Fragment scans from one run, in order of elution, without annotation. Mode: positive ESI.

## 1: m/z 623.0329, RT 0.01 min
105.985: 4% / 125.992: 5% / 206.967: 4% / 274.929: 4% / 289.946: 8% / 331.957: 8% / 349.968: 8% / 351.956: 12% / 354.939: 5% / 370.951: 5% / 371.963: 6% / 373.966: 6% / 391.972: 5% / 393.971: 23% / 395.965: 5% / 413.979: 13% / 415.975: 12% / 455.988: 15% / 456.980: 4% / 457.986: 6% / 475.993: 19% / 476.997: 7% / 477.990: 29% / 540.005: 84% / 541.007: 9% / 558.019: 25% / 602.017: 5% / 623.033: 100%

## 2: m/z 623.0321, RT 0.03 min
168.001: 5% / 204.976: 7% / 206.971: 5% / 245.939: 5% / 269.940: 7% / 287.947: 6% / 289.943: 7% / 291.939: 6% / 309.951: 6% / 311.947: 7% / 329.956: 6% / 331.955: 17% / 332.935: 6% / 351.961: 5% / 353.956: 5% / 373.963: 9% / 393.972: 25% / 413.975: 18% / 415.974: 12% / 455.987: 22% / 475.992: 18% / 476.998: 7% / 477.990: 38% / 540.008: 90% / 541.008: 13% / 558.016: 30% / 559.022: 5% / 623.033: 100%

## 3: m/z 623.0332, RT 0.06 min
125.991: 6% / 204.976: 6% / 250.911: 5% / 274.935: 6% / 285.948: 5% / 289.945: 9% / 311.946: 5% / 331.953: 11% / 349.958: 7% / 351.962: 7% / 354.938: 7% / 373.968: 5% / 393.972: 20% / 413.977: 16% / 415.972: 22% / 433.978: 6% / 455.984: 19% / 457.988: 6% / 475.994: 24% / 477.990: 39% / 478.994: 5% / 493.998: 7% / 496.000: 7% / 540.006: 100% / 541.011: 16% / 558.017: 38% / 559.016: 11% / 623.032: 88%

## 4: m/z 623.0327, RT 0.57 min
227.931: 9% / 247.936: 7% / 250.918: 5% / 274.929: 7% / 291.941: 5% / 311.945: 7% / 329.955: 6% / 331.953: 9% / 332.944: 6% / 333.949: 8% / 349.970: 6% / 351.961: 14% / 373.959: 7% / 393.970: 30% / 395.960: 10% / 411.978: 6% / 413.978: 16% / 414.984: 6% / 415.971: 21% / 455.984: 25% / 456.993: 6% / 457.976: 6% / 475.991: 19% / 477.989: 59% / 540.005: 95% / 541.013: 16% / 558.016: 40% / 623.031: 100%

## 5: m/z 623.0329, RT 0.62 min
125.991: 4% / 269.940: 5% / 288.934: 5% / 289.944: 6% / 291.937: 8% / 292.932: 5% / 309.953: 6% / 316.948: 5% / 331.953: 8% / 351.961: 6% / 352.944: 5% / 393.971: 20% / 411.977: 7% / 413.975: 10% / 415.973: 17% / 433.985: 4% / 455.986: 14% / 456.988: 6% / 458.990: 5% / 475.996: 14% / 477.992: 19% / 478.988: 5% / 540.006: 97% / 541.008: 16% / 558.019: 37% / 559.025: 5% / 602.016: 4% / 623.032: 100%

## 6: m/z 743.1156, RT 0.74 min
76.061: 8% / 105.068: 19% / 122.093: 10% / 159.027: 9% / 622.026: 100% / 623.031: 24% / 624.031: 5% / 669.332: 8%

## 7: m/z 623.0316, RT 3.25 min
125.992: 6% / 186.958: 5% / 206.978: 5% / 226.123: 4% / 269.937: 6% / 287.949: 6% / 289.945: 7% / 292.924: 6% / 309.957: 5% / 331.952: 12% / 351.962: 18% / 353.954: 7% / 391.976: 5% / 393.968: 29% / 413.979: 19% / 414.974: 5% / 415.972: 11% / 455.990: 19% / 457.990: 6% / 475.990: 19% / 477.992: 30% / 478.986: 5% / 496.001: 5% / 540.006: 66% / 541.007: 12% / 558.019: 22% / 559.016: 5% / 623.033: 100%

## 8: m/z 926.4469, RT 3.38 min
110.021: 16% / 166.047: 13% / 267.096: 11% / 271.186: 12% / 271.909: 16% / 314.204: 21% / 338.688: 12% / 364.146: 15% / 389.079: 13% / 404.125: 14% / 449.249: 11% / 461.283: 12% / 477.222: 11% / 486.231: 16% / 507.279: 13% / 508.193: 12% / 566.182: 17% / 572.728: 12% / 595.241: 18% / 629.710: 12% / 677.354: 20% / 716.360: 15% / 803.430: 12% / 821.404: 12% / 922.010: 100% / 923.005: 42% / 923.129: 16% / 924.014: 15%

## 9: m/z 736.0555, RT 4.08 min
115.033: 12% / 177.080: 11% / 187.073: 16% / 201.126: 15% / 213.121: 22% / 215.136: 9% / 233.080: 13% / 244.124: 9% / 339.160: 12% / 382.002: 11% / 413.263: 10% / 421.185: 10% / 467.776: 12% / 492.413: 13% / 493.075: 10% / 549.856: 16% / 560.223: 12% / 591.267: 11% / 600.053: 10% / 604.893: 9% / 610.789: 10% / 617.273: 17% / 618.279: 10% / 632.056: 11% / 633.156: 10% / 644.010: 100% / 645.008: 17% / 646.905: 9%

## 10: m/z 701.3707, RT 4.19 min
136.076: 27% / 159.093: 11% / 182.080: 12% / 183.114: 12% / 199.071: 11% / 203.071: 11% / 222.120: 13% / 242.880: 10% / 246.138: 11% / 334.956: 10% / 345.141: 22% / 413.207: 13% / 438.236: 10% / 448.171: 10% / 485.881: 10% / 516.734: 15% / 517.227: 10% / 524.235: 13% / 542.247: 11% / 560.257: 13% / 562.372: 11% / 590.939: 12% / 600.409: 10% / 617.791: 10% / 631.308: 10% / 644.015: 100% / 644.129: 13% / 645.004: 24%

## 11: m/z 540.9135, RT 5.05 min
141.056: 6% / 151.995: 7% / 153.000: 34% / 153.027: 8% / 153.189: 6% / 158.950: 7% / 200.955: 21% / 202.951: 10% / 210.070: 37% / 211.077: 10% / 275.177: 7% / 352.949: 64% / 353.947: 13% / 354.946: 53% / 355.952: 6% / 378.019: 6% / 379.034: 100% / 379.082: 8% / 380.038: 18% / 380.912: 6% / 381.032: 54% / 382.035: 18% / 440.956: 7% / 442.922: 12% / 444.927: 6% / 538.924: 14% / 538.998: 6% / 540.915: 37%

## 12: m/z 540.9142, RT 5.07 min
152.999: 36% / 158.962: 5% / 182.153: 5% / 187.180: 5% / 200.956: 18% / 202.952: 14% / 203.819: 5% / 203.959: 8% / 210.068: 64% / 211.072: 10% / 226.062: 7% / 227.065: 5% / 274.029: 18% / 285.089: 9% / 352.948: 88% / 353.953: 28% / 354.946: 64% / 355.950: 13% / 379.033: 100% / 380.037: 27% / 381.032: 79% / 382.037: 20% / 383.035: 9% / 442.929: 8% / 443.933: 5% / 444.924: 9% / 538.912: 27% / 540.913: 38%

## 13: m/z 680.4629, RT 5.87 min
107.966: 30% / 144.916: 30% / 155.010: 27% / 169.019: 35% / 183.031: 25% / 311.000: 23% / 328.753: 27% / 352.975: 19% / 360.801: 22% / 437.197: 24% / 438.303: 25% / 453.194: 20% / 454.188: 22% / 458.950: 23% / 468.866: 28% / 530.032: 25% / 530.746: 19% / 533.736: 21% / 545.223: 23% / 569.020: 19% / 573.067: 27% / 573.933: 18% / 598.969: 28% / 614.954: 22% / 622.022: 41% / 622.092: 26% / 623.035: 22% / 680.467: 100%

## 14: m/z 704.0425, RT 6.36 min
80.946: 13% / 140.957: 12% / 150.955: 8% / 160.120: 14% / 184.073: 31% / 184.100: 9% / 185.070: 9% / 194.886: 10% / 272.185: 8% / 279.890: 9% / 313.117: 8% / 316.029: 11% / 475.097: 9% / 506.935: 12% / 506.989: 10% / 514.865: 11% / 516.956: 9% / 564.476: 14% / 567.101: 12% / 572.286: 9% / 586.781: 11% / 605.540: 11% / 611.191: 14% / 631.113: 11% / 643.756: 9% / 644.010: 100% / 645.002: 9% / 647.271: 9%

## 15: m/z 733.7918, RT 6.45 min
115.038: 12% / 184.072: 22% / 225.140: 8% / 264.264: 10% / 339.290: 7% / 339.343: 9% / 340.288: 8% / 343.129: 8% / 345.168: 8% / 361.318: 10% / 420.117: 6% / 437.200: 13% / 451.168: 7% / 503.169: 8% / 511.196: 10% / 531.254: 8% / 542.330: 8% / 545.831: 9% / 563.183: 7% / 579.767: 9% / 589.548: 7% / 644.011: 100% / 644.119: 10% / 645.010: 15% / 648.646: 9% / 680.441: 7% / 680.965: 7% / 695.079: 7%

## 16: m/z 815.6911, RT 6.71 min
49.047: 8% / 72.882: 8% / 109.105: 10% / 184.074: 100% / 185.074: 10% / 193.070: 8% / 241.028: 11% / 248.100: 9% / 345.172: 9% / 358.148: 8% / 371.171: 8% / 380.373: 8% / 427.216: 9% / 446.893: 8% / 493.005: 12% / 518.297: 9% / 524.276: 7% / 541.155: 9% / 541.245: 8% / 561.109: 8% / 578.547: 8% / 587.003: 8% / 597.291: 10% / 639.084: 8% / 643.039: 7% / 722.979: 8% / 751.001: 10% / 751.339: 9%

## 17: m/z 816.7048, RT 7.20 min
47.981: 10% / 82.972: 12% / 86.094: 11% / 104.110: 15% / 107.088: 11% / 121.098: 14% / 125.922: 10% / 148.959: 10% / 156.011: 10% / 173.114: 9% / 183.879: 16% / 184.074: 100% / 184.158: 10% / 185.077: 27% / 186.102: 9% / 199.178: 14% / 262.191: 13% / 365.312: 9% / 378.089: 9% / 392.152: 10% / 428.146: 9% / 516.303: 12% / 606.607: 11% / 633.573: 9% / 675.630: 17% / 689.004: 13% / 728.983: 10% / 751.405: 9%

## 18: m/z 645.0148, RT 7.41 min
101.064: 100% / 133.097: 55% / 135.105: 71% / 145.096: 84% / 147.068: 84% / 177.107: 67% / 196.992: 63% / 203.133: 65% / 221.132: 92% / 256.907: 76% / 291.240: 56% / 301.137: 79% / 301.168: 47% / 341.301: 61% / 348.074: 99% / 367.245: 69% / 460.288: 65% / 474.889: 48% / 528.829: 40% / 544.792: 47% / 552.829: 80% / 564.155: 40% / 570.153: 57% / 589.988: 44% / 594.860: 51% / 609.288: 40% / 611.154: 48% / 641.377: 60%

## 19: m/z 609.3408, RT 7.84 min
109.103: 11% / 155.005: 12% / 164.929: 11% / 177.117: 10% / 209.074: 9% / 232.019: 11% / 309.105: 8% / 310.190: 7% / 311.241: 8% / 312.136: 10% / 313.905: 10% / 314.786: 13% / 316.839: 11% / 323.247: 7% / 362.793: 7% / 367.183: 7% / 414.222: 8% / 425.399: 9% / 434.930: 11% / 437.192: 11% / 459.238: 7% / 467.362: 9% / 467.406: 13% / 515.108: 7% / 523.066: 9% / 594.297: 9% / 607.321: 9% / 609.338: 100%

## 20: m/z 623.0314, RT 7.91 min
125.991: 15% / 233.138: 7% / 270.987: 9% / 287.947: 9% / 289.939: 8% / 290.927: 8% / 321.239: 8% / 329.945: 7% / 331.960: 9% / 333.948: 7% / 353.955: 7% / 373.960: 13% / 393.970: 20% / 395.973: 8% / 413.975: 12% / 414.980: 11% / 415.969: 17% / 434.988: 9% / 455.988: 24% / 457.988: 13% / 475.994: 23% / 477.993: 33% / 478.996: 9% / 493.993: 7% / 540.005: 98% / 541.013: 14% / 558.018: 52% / 623.033: 100%

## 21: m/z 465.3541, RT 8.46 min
81.093: 16% / 102.090: 14% / 107.092: 14% / 112.118: 14% / 129.135: 16% / 136.074: 12% / 149.100: 11% / 165.157: 13% / 178.971: 11% / 220.128: 12% / 235.127: 12% / 257.235: 10% / 295.264: 12% / 308.296: 9% / 311.189: 10% / 311.296: 71% / 311.378: 14% / 312.295: 11% / 313.754: 10% / 322.147: 12% / 338.169: 14% / 351.002: 11% / 353.230: 20% / 354.340: 12% / 368.350: 33% / 369.354: 10% / 395.161: 11% / 465.356: 100%

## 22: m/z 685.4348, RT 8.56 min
86.096: 12% / 118.085: 8% / 133.088: 10% / 168.066: 8% / 207.998: 8% / 242.282: 9% / 325.159: 11% / 325.204: 22% / 325.266: 10% / 327.223: 7% / 332.994: 7% / 352.755: 10% / 353.265: 13% / 379.304: 8% / 380.299: 7% / 383.022: 7% / 403.182: 7% / 404.250: 8% / 413.398: 9% / 467.347: 8% / 496.357: 11% / 535.391: 8% / 541.132: 8% / 572.396: 8% / 583.406: 8% / 609.409: 11% / 616.591: 8% / 685.436: 100%

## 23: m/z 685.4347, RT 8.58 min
83.092: 14% / 94.028: 10% / 98.067: 12% / 160.991: 10% / 221.129: 13% / 239.100: 12% / 263.109: 12% / 264.268: 11% / 282.279: 10% / 325.203: 14% / 326.210: 11% / 337.197: 11% / 345.224: 11% / 349.228: 22% / 353.269: 14% / 358.245: 10% / 361.988: 10% / 423.015: 10% / 427.237: 13% / 439.198: 10% / 495.268: 10% / 551.320: 11% / 552.321: 10% / 567.513: 12% / 570.405: 10% / 614.051: 11% / 683.525: 11% / 685.434: 100%

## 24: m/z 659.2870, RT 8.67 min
137.129: 8% / 138.056: 21% / 144.065: 10% / 150.095: 11% / 184.889: 9% / 197.118: 8% / 229.140: 9% / 235.017: 9% / 264.265: 15% / 275.151: 8% / 344.323: 9% / 361.167: 8% / 390.201: 9% / 393.083: 11% / 396.098: 8% / 397.266: 7% / 426.223: 8% / 439.208: 8% / 495.272: 28% / 518.811: 9% / 551.319: 10% / 572.438: 8% / 582.235: 18% / 597.393: 8% / 605.623: 8% / 633.262: 8% / 639.302: 12% / 659.288: 100%

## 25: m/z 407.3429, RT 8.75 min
103.074: 12% / 123.081: 15% / 124.999: 16% / 125.940: 14% / 136.116: 11% / 164.096: 10% / 176.937: 6% / 184.074: 75% / 185.070: 14% / 186.085: 9% / 187.006: 12% / 191.108: 10% / 205.081: 12% / 205.201: 10% / 207.981: 9% / 240.113: 8% / 247.034: 14% / 264.268: 47% / 265.273: 17% / 266.892: 7% / 271.248: 7% / 285.267: 7% / 292.303: 13% / 303.266: 9% / 350.998: 8% / 359.337: 6% / 391.357: 9% / 407.341: 100%

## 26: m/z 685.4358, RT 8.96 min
80.948: 5% / 86.096: 6% / 184.151: 5% / 239.248: 5% / 250.172: 5% / 253.282: 6% / 275.092: 6% / 283.266: 5% / 301.211: 9% / 319.214: 5% / 353.262: 5% / 353.269: 5% / 355.283: 5% / 366.308: 5% / 389.691: 4% / 401.955: 5% / 407.297: 5% / 418.168: 5% / 423.023: 5% / 438.361: 5% / 519.281: 5% / 597.320: 5% / 622.434: 5% / 635.410: 7% / 664.458: 5% / 668.295: 5% / 683.431: 5% / 685.436: 100%

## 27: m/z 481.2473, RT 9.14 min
136.146: 8% / 163.145: 7% / 184.076: 13% / 184.883: 10% / 226.215: 11% / 228.156: 9% / 228.193: 7% / 242.137: 7% / 243.876: 6% / 274.891: 6% / 275.087: 14% / 277.146: 11% / 289.171: 9% / 292.095: 8% / 323.225: 7% / 365.274: 7% / 369.327: 6% / 404.201: 6% / 405.205: 7% / 415.404: 9% / 425.192: 14% / 426.183: 7% / 462.127: 11% / 463.354: 7% / 464.219: 7% / 466.007: 7% / 478.312: 7% / 481.248: 100%

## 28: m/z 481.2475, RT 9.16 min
174.083: 10% / 177.112: 10% / 250.155: 10% / 255.116: 12% / 256.260: 11% / 275.075: 28% / 275.102: 10% / 283.266: 11% / 289.205: 9% / 292.072: 10% / 295.134: 11% / 299.243: 9% / 307.134: 14% / 326.296: 6% / 327.305: 6% / 339.204: 9% / 349.142: 10% / 363.161: 13% / 363.286: 6% / 384.291: 7% / 384.848: 6% / 395.256: 7% / 403.339: 6% / 425.183: 19% / 426.186: 10% / 449.342: 12% / 479.326: 8% / 481.248: 100%

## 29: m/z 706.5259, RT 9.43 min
109.103: 9% / 115.074: 14% / 175.132: 17% / 184.072: 100% / 185.077: 8% / 186.078: 8% / 195.125: 9% / 210.018: 9% / 233.174: 12% / 276.158: 8% / 291.215: 10% / 347.251: 10% / 355.287: 11% / 379.183: 8% / 393.239: 8% / 405.245: 9% / 454.302: 10% / 478.922: 9% / 514.536: 8% / 536.476: 8% / 563.503: 52% / 564.499: 14% / 564.575: 11% / 565.509: 18% / 568.754: 8% / 575.529: 9% / 606.557: 10% / 685.897: 10%

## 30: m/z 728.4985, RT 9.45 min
87.042: 16% / 117.095: 11% / 118.101: 12% / 157.106: 11% / 175.134: 20% / 184.072: 100% / 184.097: 10% / 185.118: 13% / 186.122: 29% / 203.127: 10% / 215.148: 13% / 217.150: 10% / 233.178: 11% / 244.161: 10% / 331.226: 10% / 463.282: 11% / 501.369: 11% / 589.504: 15% / 590.504: 11% / 591.521: 14% / 627.530: 13% / 630.734: 11% / 684.175: 13% / 685.430: 33% / 686.438: 11% / 688.445: 14% / 726.507: 16% / 728.496: 12%

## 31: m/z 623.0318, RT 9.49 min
125.993: 9% / 264.266: 13% / 289.938: 11% / 290.923: 8% / 291.936: 8% / 292.923: 10% / 309.959: 8% / 310.927: 7% / 331.950: 9% / 332.943: 7% / 333.942: 9% / 351.958: 7% / 373.962: 8% / 393.972: 19% / 413.974: 14% / 415.970: 15% / 455.978: 12% / 457.982: 7% / 475.994: 21% / 477.009: 7% / 477.991: 32% / 478.990: 7% / 540.006: 100% / 541.010: 20% / 558.014: 30% / 559.020: 8% / 621.408: 9% / 623.031: 73%

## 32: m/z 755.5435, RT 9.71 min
101.093: 16% / 117.090: 31% / 157.105: 13% / 173.119: 13% / 175.133: 57% / 176.134: 15% / 184.072: 100% / 185.118: 20% / 186.118: 29% / 215.141: 30% / 222.176: 14% / 233.071: 17% / 263.241: 14% / 291.211: 13% / 303.705: 14% / 331.220: 14% / 337.047: 13% / 353.199: 14% / 370.356: 14% / 418.294: 15% / 506.349: 15% / 605.163: 14% / 611.335: 17% / 615.613: 14% / 698.477: 14% / 739.113: 13% / 752.641: 22% / 753.994: 14%

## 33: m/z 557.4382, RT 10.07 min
119.085: 10% / 121.064: 12% / 155.086: 12% / 177.115: 13% / 182.159: 16% / 187.125: 16% / 207.058: 12% / 221.187: 14% / 246.107: 13% / 247.981: 14% / 285.166: 17% / 287.193: 14% / 292.231: 14% / 295.147: 13% / 295.188: 10% / 341.187: 10% / 401.214: 10% / 427.298: 11% / 440.428: 17% / 444.383: 11% / 459.294: 10% / 477.504: 10% / 501.369: 12% / 513.336: 11% / 515.307: 13% / 546.063: 12% / 555.362: 12% / 557.436: 100%

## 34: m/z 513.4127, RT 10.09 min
123.121: 5% / 147.119: 6% / 149.093: 5% / 165.052: 5% / 194.096: 7% / 206.164: 7% / 212.248: 7% / 233.232: 6% / 255.236: 7% / 256.139: 5% / 256.262: 12% / 257.268: 6% / 258.282: 5% / 273.804: 5% / 274.270: 6% / 311.287: 7% / 336.796: 9% / 343.818: 6% / 371.255: 6% / 374.276: 6% / 429.360: 6% / 480.371: 7% / 480.550: 7% / 508.691: 8% / 510.383: 5% / 511.232: 5% / 511.399: 6% / 513.413: 100%

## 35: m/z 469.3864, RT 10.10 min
107.047: 9% / 127.112: 9% / 151.156: 10% / 172.863: 6% / 213.135: 5% / 215.107: 8% / 226.179: 8% / 227.170: 6% / 228.938: 5% / 238.916: 5% / 243.085: 9% / 256.267: 8% / 266.291: 5% / 267.122: 8% / 270.247: 8% / 294.281: 7% / 298.068: 7% / 311.971: 5% / 318.781: 6% / 319.793: 6% / 349.287: 5% / 351.360: 5% / 368.354: 6% / 369.060: 6% / 427.241: 6% / 427.278: 6% / 466.539: 5% / 469.386: 100%

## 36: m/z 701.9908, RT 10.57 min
47.016: 7% / 99.080: 8% / 117.093: 13% / 118.093: 7% / 125.913: 7% / 157.122: 32% / 184.073: 100% / 185.073: 10% / 186.125: 8% / 206.138: 13% / 207.142: 9% / 215.164: 12% / 233.177: 10% / 235.159: 11% / 291.186: 7% / 291.216: 9% / 349.254: 8% / 389.287: 10% / 403.403: 9% / 411.270: 7% / 411.331: 7% / 429.318: 7% / 487.326: 8% / 563.502: 77% / 564.498: 27% / 605.493: 7% / 699.452: 8% / 699.495: 7%

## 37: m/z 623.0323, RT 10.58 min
220.981: 9% / 226.218: 9% / 248.975: 9% / 254.925: 9% / 264.272: 17% / 288.992: 9% / 289.944: 10% / 290.917: 14% / 291.935: 21% / 331.949: 17% / 373.972: 12% / 393.971: 27% / 413.978: 27% / 415.965: 34% / 427.771: 11% / 455.988: 27% / 458.000: 13% / 475.994: 12% / 477.990: 39% / 478.966: 10% / 478.996: 15% / 511.252: 15% / 540.007: 100% / 541.021: 10% / 542.027: 10% / 558.016: 23% / 620.367: 12% / 623.032: 100%

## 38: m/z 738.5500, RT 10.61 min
72.078: 6% / 167.140: 5% / 168.892: 5% / 172.121: 5% / 184.071: 16% / 185.078: 11% / 186.128: 5% / 208.064: 5% / 210.145: 6% / 216.149: 6% / 261.167: 7% / 267.073: 5% / 313.275: 5% / 318.997: 5% / 394.931: 5% / 399.261: 4% / 416.186: 6% / 509.359: 5% / 514.324: 5% / 532.271: 5% / 585.433: 5% / 600.516: 5% / 697.468: 7% / 735.461: 10% / 735.564: 6% / 736.299: 6% / 736.443: 9% / 738.547: 100%

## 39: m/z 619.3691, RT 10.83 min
99.999: 15% / 101.060: 18% / 109.103: 34% / 160.845: 14% / 185.945: 14% / 188.002: 17% / 254.929: 16% / 264.267: 34% / 290.285: 14% / 290.922: 24% / 311.944: 15% / 324.192: 14% / 332.936: 15% / 333.958: 22% / 393.962: 27% / 395.969: 22% / 415.991: 18% / 455.990: 39% / 457.986: 22% / 475.996: 34% / 477.982: 29% / 497.270: 16% / 533.787: 15% / 540.007: 100% / 558.021: 27% / 559.019: 20% / 574.372: 16% / 619.364: 30%

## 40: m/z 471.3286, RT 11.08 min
101.058: 22% / 107.968: 16% / 116.018: 12% / 135.114: 12% / 136.964: 15% / 144.177: 10% / 157.083: 21% / 177.125: 18% / 209.083: 16% / 211.094: 17% / 242.855: 19% / 263.086: 22% / 277.063: 18% / 282.202: 10% / 286.157: 14% / 316.188: 15% / 327.071: 17% / 369.224: 17% / 425.230: 21% / 428.262: 27% / 428.791: 12% / 430.996: 12% / 439.293: 16% / 453.323: 10% / 457.366: 17% / 469.213: 18% / 469.398: 20% / 471.324: 100%

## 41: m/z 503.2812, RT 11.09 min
107.057: 16% / 109.101: 15% / 137.134: 12% / 165.929: 8% / 177.093: 10% / 236.125: 14% / 255.128: 14% / 305.252: 14% / 320.924: 11% / 329.203: 7% / 368.357: 11% / 372.152: 11% / 392.285: 10% / 399.225: 7% / 400.234: 14% / 401.241: 9% / 403.306: 8% / 412.799: 7% / 418.969: 9% / 457.268: 12% / 458.270: 11% / 460.163: 7% / 471.334: 7% / 500.507: 14% / 501.337: 11% / 501.366: 12% / 501.402: 11% / 503.282: 100%

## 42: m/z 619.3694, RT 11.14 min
89.052: 21% / 186.962: 16% / 208.001: 19% / 289.961: 16% / 291.111: 17% / 291.957: 17% / 292.929: 19% / 310.936: 20% / 331.954: 19% / 413.979: 23% / 415.226: 18% / 415.973: 18% / 455.987: 44% / 475.990: 22% / 476.006: 27% / 477.305: 16% / 477.991: 29% / 540.008: 100% / 557.921: 15% / 558.022: 39% / 558.123: 19% / 559.506: 19% / 581.027: 17% / 604.645: 18% / 606.039: 19% / 617.386: 18% / 617.575: 27% / 619.365: 76%

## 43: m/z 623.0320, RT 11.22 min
102.096: 11% / 107.965: 11% / 204.982: 12% / 226.949: 14% / 254.926: 12% / 287.942: 13% / 311.951: 17% / 331.960: 22% / 340.351: 11% / 352.946: 13% / 373.961: 16% / 393.973: 30% / 410.445: 12% / 413.993: 16% / 415.012: 11% / 415.979: 16% / 455.982: 17% / 475.990: 19% / 477.992: 25% / 540.008: 73% / 540.074: 15% / 541.013: 38% / 558.017: 35% / 559.017: 13% / 561.689: 11% / 620.373: 17% / 621.363: 14% / 623.034: 100%

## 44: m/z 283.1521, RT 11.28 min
51.037: 15% / 115.967: 14% / 132.042: 15% / 133.051: 13% / 140.867: 10% / 146.061: 35% / 147.067: 16% / 162.060: 16% / 172.076: 14% / 174.015: 10% / 174.053: 10% / 175.065: 32% / 175.094: 15% / 176.068: 14% / 184.073: 12% / 186.055: 100% / 187.874: 15% / 188.068: 24% / 189.110: 9% / 198.995: 9% / 200.071: 25% / 202.084: 12% / 209.198: 15% / 213.217: 12% / 214.087: 20% / 226.086: 26% / 241.279: 11% / 256.133: 11%

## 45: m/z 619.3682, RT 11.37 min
99.008: 17% / 109.097: 17% / 137.094: 14% / 148.964: 16% / 186.962: 16% / 217.085: 15% / 249.078: 22% / 264.267: 36% / 282.934: 17% / 293.299: 16% / 304.142: 18% / 309.955: 16% / 351.956: 19% / 368.846: 16% / 413.976: 34% / 416.951: 19% / 447.291: 15% / 455.987: 22% / 469.657: 20% / 475.996: 29% / 477.986: 28% / 478.991: 20% / 490.730: 15% / 521.008: 15% / 540.004: 100% / 558.014: 31% / 617.577: 15% / 619.366: 91%

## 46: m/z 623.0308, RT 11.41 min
206.974: 14% / 241.054: 17% / 246.984: 14% / 264.261: 13% / 274.934: 13% / 288.938: 14% / 313.240: 13% / 314.942: 13% / 331.964: 17% / 333.961: 14% / 349.975: 14% / 393.972: 20% / 395.971: 14% / 411.981: 13% / 415.360: 15% / 417.153: 13% / 424.697: 14% / 455.983: 29% / 477.984: 14% / 540.004: 63% / 541.229: 17% / 558.020: 50% / 559.023: 15% / 619.364: 22% / 620.368: 33% / 620.603: 13% / 621.415: 15% / 623.031: 100%

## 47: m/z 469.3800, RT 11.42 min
87.976: 68% / 108.968: 44% / 148.005: 93% / 161.019: 46% / 173.027: 65% / 178.116: 93% / 213.170: 56% / 226.891: 82% / 244.072: 44% / 256.232: 87% / 261.130: 59% / 269.049: 66% / 276.941: 45% / 278.114: 73% / 287.160: 87% / 311.294: 59% / 312.340: 61% / 324.818: 51% / 336.270: 66% / 353.094: 54% / 368.991: 45% / 371.213: 66% / 411.484: 96% / 413.321: 58% / 466.441: 62% / 466.492: 66% / 466.536: 100% / 467.398: 76%

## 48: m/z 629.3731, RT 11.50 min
149.030: 10% / 158.960: 7% / 165.067: 7% / 175.133: 6% / 251.891: 5% / 263.177: 6% / 295.117: 7% / 302.131: 9% / 351.404: 6% / 354.972: 6% / 359.209: 8% / 387.008: 8% / 400.243: 5% / 405.345: 8% / 417.226: 7% / 427.307: 5% / 445.188: 6% / 465.063: 8% / 497.265: 7% / 513.657: 9% / 527.317: 6% / 569.010: 6% / 581.003: 6% / 615.135: 5% / 618.715: 7% / 626.627: 5% / 627.583: 6% / 629.375: 100%

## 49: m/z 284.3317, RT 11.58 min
59.955: 20% / 90.977: 15% / 102.094: 25% / 130.065: 14% / 134.056: 18% / 146.061: 41% / 167.200: 17% / 174.061: 22% / 175.062: 49% / 176.072: 33% / 180.088: 24% / 181.178: 23% / 186.053: 98% / 187.059: 22% / 188.071: 17% / 189.071: 13% / 193.081: 16% / 200.073: 22% / 201.084: 16% / 202.084: 18% / 212.104: 17% / 226.093: 13% / 240.268: 19% / 242.283: 14% / 258.145: 21% / 282.220: 20% / 282.280: 13% / 284.331: 100%

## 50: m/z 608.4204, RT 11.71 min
87.046: 10% / 162.146: 7% / 165.052: 9% / 173.156: 9% / 207.110: 8% / 235.127: 8% / 236.244: 9% / 255.164: 10% / 262.175: 9% / 264.271: 14% / 283.263: 6% / 286.308: 6% / 310.306: 7% / 311.740: 8% / 325.313: 7% / 375.315: 7% / 387.243: 9% / 387.689: 6% / 439.344: 8% / 442.466: 6% / 474.530: 9% / 495.069: 6% / 554.644: 7% / 601.331: 6% / 605.374: 10% / 605.431: 10% / 606.395: 7% / 608.419: 100%

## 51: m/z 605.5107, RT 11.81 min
87.043: 20% / 145.091: 23% / 189.110: 25% / 202.097: 27% / 233.038: 23% / 264.274: 23% / 286.857: 21% / 288.158: 30% / 323.259: 37% / 326.227: 21% / 369.297: 30% / 373.887: 27% / 377.212: 26% / 402.046: 22% / 403.195: 19% / 421.198: 28% / 430.056: 22% / 474.997: 19% / 491.153: 24% / 505.267: 19% / 517.371: 31% / 517.521: 25% / 532.391: 19% / 591.364: 19% / 603.413: 25% / 603.490: 29% / 603.579: 27% / 605.515: 100%

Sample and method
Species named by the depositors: Homo sapiens
Acquired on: maXis
Preparation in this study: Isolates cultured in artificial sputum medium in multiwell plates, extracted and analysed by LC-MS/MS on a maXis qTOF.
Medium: artificial sputum medium
Material: culture
Study: CF Strains ASM Media
Keywords: Cystic Fibrosis, isolates, pathogen
Accession: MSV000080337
